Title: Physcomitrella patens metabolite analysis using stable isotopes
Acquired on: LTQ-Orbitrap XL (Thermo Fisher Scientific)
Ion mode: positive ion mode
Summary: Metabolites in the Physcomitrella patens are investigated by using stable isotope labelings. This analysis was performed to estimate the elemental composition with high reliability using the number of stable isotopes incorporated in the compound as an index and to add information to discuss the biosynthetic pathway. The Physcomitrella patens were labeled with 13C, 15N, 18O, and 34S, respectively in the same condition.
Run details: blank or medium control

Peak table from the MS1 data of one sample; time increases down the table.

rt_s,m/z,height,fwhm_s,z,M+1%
184,195.993,1.3e4,55,-,-
184,194.139,3.6e3,204,-,-
189,182.981,3.8e3,57,-,-
192,198.391,4.7e3,31,-,-
192,141.957,4.3e3,21,-,-
200,110.522,4.3e3,101,-,-
200,578.238,3.4e3,36,-,-
200,171.152,3.4e3,68,-,-
215,139.075,3.5e3,323,-,-
218,578.276,3.2e3,26,-,-
220,232.975,3.0e3,60,-,-
226,195.993,1.2e4,21,-,-
228,190.995,4.1e3,24,-,-
228,578.340,2.9e3,47,-,-
231,232.985,3.3e3,86,-,-
234,578.205,3.5e3,26,-,-
239,118.069,3.0e3,89,-,-
241,119.082,6.9e3,18,-,-
244,578.352,4.6e3,21,-,-
247,578.161,3.5e3,29,-,-
249,195.085,4.9e3,18,-,-
249,186.960,3.2e3,63,-,-
252,190.995,4.0e3,10,-,-
252,182.981,3.4e3,39,-,-
254,276.970,3.4e3,217,-,-
257,198.391,4.8e3,112,-,-
268,392.356,4.9e3,483,-,-
273,194.042,7.2e3,217,-,-
273,209.006,3.6e3,131,-,-
275,176.032,1.3e4,299,-,-
275,222.037,3.7e3,50,-,-
278,209.024,1.1e4,165,-,-
278,134.987,8.8e3,183,-,-
278,182.982,4.9e3,29,-,-
278,578.284,3.2e3,39,-,-
278,578.261,3.2e3,26,-,-
278,578.351,3.2e3,29,-,-
281,195.993,1.3e4,65,-,-
281,111.020,1.3e4,21,-,-
281,171.992,1.3e4,18,-,-
